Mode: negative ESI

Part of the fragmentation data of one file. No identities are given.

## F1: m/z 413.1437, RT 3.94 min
413.1440 (100%)

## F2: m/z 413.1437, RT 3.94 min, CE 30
125.0212 (100%)
413.1418 (41%)
251.0898 (20%)
149.0213 (18%)
275.0892 (8%)
287.0756 (8%)
139.0368 (5%)
167.0321 (5%)

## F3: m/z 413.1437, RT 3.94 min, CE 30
125.0214 (100%)
96.8622 (87%)
72.3734 (70%)
413.1437 (37%)

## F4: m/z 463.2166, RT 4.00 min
463.2167 (100%)
377.1801 (77%)
378.1836 (11%)
379.1870 (2%)
459.2217 (2%)

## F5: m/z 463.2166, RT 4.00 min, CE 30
96.8607 (100%)
72.6302 (60%)

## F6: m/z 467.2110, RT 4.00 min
463.2167 (100%)
467.2113 (84%)
464.2203 (20%)
419.2267 (19%)
420.2303 (5%)
465.2234 (4%)
459.2217 (2%)

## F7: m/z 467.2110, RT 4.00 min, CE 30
421.2050 (100%)

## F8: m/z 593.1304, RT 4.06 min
593.1313 (100%)
593.2050 (1%)
593.2261 (1%)

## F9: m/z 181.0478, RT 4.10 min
181.0483 (100%)

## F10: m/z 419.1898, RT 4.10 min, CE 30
96.8600 (100%)

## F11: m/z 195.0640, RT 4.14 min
195.0641 (100%)

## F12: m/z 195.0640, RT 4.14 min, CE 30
195.0634 (100%)
151.0735 (38%)
153.0530 (25%)
130.9895 (14%)
92.9263 (6%)

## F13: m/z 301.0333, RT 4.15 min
301.0334 (100%)

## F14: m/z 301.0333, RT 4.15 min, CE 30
301.0317 (100%)
151.0001 (66%)

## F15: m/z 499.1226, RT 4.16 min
499.1224 (100%)

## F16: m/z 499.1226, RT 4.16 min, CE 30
96.8608 (100%)
191.0322 (64%)
72.1877 (38%)

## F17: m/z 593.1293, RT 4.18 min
593.1300 (100%)
591.1698 (3%)

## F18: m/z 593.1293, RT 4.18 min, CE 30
284.0302 (100%)
285.0384 (79%)
593.1296 (62%)

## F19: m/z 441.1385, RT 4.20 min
441.1388 (100%)

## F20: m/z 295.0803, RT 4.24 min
295.0803 (100%)

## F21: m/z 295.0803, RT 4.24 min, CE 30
251.0911 (100%)

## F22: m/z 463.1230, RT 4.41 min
463.1230 (100%)

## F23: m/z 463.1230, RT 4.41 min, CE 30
255.0656 (100%)
96.8601 (58%)

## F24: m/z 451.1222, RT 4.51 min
451.1221 (100%)

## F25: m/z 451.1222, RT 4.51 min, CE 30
405.1168 (100%)

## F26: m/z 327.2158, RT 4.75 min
327.2159 (100%)

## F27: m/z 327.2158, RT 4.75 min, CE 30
327.2156 (100%)
242.9843 (29%)
96.8610 (21%)
211.1313 (20%)

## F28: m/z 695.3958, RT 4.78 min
695.3960 (100%)

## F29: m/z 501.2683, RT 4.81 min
501.2688 (100%)

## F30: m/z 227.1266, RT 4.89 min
227.1267 (100%)

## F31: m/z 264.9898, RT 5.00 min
264.9898 (100%)
238.9925 (29%)
240.9884 (17%)
260.9956 (12%)
255.0045 (9%)
258.9991 (9%)
262.9923 (7%)
249.0146 (5%)
234.9980 (4%)
233.0021 (4%)
257.0020 (4%)
229.0068 (4%)
231.0040 (4%)
253.0074 (4%)
236.9950 (3%)
244.9851 (3%)
242.9846 (3%)
225.0126 (3%)

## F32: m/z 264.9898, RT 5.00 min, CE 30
112.9828 (100%)
68.9935 (69%)
96.8591 (54%)

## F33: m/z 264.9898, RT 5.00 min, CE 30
112.9825 (100%)
68.9934 (78%)

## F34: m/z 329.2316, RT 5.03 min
329.2315 (100%)

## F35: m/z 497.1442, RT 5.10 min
497.1446 (100%)

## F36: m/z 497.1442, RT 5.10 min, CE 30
301.0691 (100%)

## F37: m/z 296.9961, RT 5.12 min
296.9959 (100%)
287.0108 (20%)
289.0085 (9%)
291.0063 (8%)
293.0030 (8%)
285.0149 (6%)
294.9995 (5%)
283.0183 (3%)
281.0215 (3%)
279.0244 (3%)

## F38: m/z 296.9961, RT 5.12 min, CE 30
112.9826 (100%)
68.9934 (35%)

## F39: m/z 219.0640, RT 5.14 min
219.0641 (100%)

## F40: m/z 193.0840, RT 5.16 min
193.0840 (100%)
155.0682 (44%)
151.0738 (5%)
156.0721 (3%)

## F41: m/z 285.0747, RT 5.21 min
285.0748 (100%)

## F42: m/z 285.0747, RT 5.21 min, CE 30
96.8584 (100%)
285.0745 (90%)
72.5203 (73%)

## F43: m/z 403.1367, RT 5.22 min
403.1370 (100%)

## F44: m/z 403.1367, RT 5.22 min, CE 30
195.0633 (100%)

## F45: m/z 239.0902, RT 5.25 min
239.0903 (100%)

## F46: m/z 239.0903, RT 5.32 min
239.0905 (100%)

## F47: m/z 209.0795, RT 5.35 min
209.0796 (100%)

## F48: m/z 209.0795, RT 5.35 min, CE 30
209.0791 (100%)
165.0890 (45%)
139.0373 (8%)
123.0786 (4%)
191.0693 (2%)
95.0472 (2%)

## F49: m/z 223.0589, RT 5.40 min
223.0589 (100%)
219.0634 (7%)

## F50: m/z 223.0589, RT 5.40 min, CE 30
195.0634 (100%)
223.0589 (64%)
182.9853 (12%)

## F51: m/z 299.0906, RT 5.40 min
209.0795 (100%)
299.0907 (29%)
223.0589 (23%)
210.0827 (9%)
224.0619 (2%)

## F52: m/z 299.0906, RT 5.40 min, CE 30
299.0904 (100%)
179.0315 (38%)
119.0474 (33%)
135.0428 (30%)
96.8590 (29%)

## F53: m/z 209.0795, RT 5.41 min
209.0795 (100%)

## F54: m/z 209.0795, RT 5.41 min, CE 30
209.0796 (100%)
194.0559 (34%)
165.0890 (34%)
139.0371 (8%)

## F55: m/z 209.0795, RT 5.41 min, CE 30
209.0794 (100%)
194.0557 (79%)
96.8620 (14%)

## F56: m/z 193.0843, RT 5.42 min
193.0845 (100%)

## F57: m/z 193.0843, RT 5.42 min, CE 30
193.0843 (100%)
90.9309 (3%)

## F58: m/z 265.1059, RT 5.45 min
265.1064 (100%)

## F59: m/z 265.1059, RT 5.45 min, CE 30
153.0525 (100%)
96.8607 (15%)

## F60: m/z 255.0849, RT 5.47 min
223.0969 (100%)
224.0988 (13%)

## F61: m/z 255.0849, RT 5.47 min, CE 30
195.0636 (100%)

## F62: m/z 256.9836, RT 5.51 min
256.9834 (100%)
246.9985 (10%)
241.0084 (9%)
245.0022 (7%)
250.9931 (5%)
248.9934 (4%)
252.9882 (4%)
239.0130 (4%)
237.0139 (3%)
243.0037 (3%)

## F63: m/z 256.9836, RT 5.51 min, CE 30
92.9930 (100%)
236.9770 (92%)
208.9816 (64%)
140.9945 (46%)

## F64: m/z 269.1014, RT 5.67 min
269.1016 (100%)
265.1065 (1%)

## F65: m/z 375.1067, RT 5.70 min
375.1069 (100%)

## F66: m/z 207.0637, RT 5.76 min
207.0638 (100%)

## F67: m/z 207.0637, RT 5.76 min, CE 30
207.0635 (100%)
164.0450 (88%)
192.0401 (57%)
162.9797 (15%)

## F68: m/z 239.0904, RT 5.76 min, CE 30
207.0638 (100%)
164.0437 (23%)
192.0392 (13%)
96.8600 (13%)

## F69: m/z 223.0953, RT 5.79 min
223.0954 (100%)

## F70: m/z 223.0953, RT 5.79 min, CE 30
223.0952 (100%)
179.1047 (35%)
139.0370 (7%)

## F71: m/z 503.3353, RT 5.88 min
503.3358 (100%)

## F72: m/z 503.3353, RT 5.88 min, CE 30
503.3314 (100%)

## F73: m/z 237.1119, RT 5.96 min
237.1121 (100%)
237.0876 (1%)

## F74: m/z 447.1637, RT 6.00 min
447.1638 (100%)
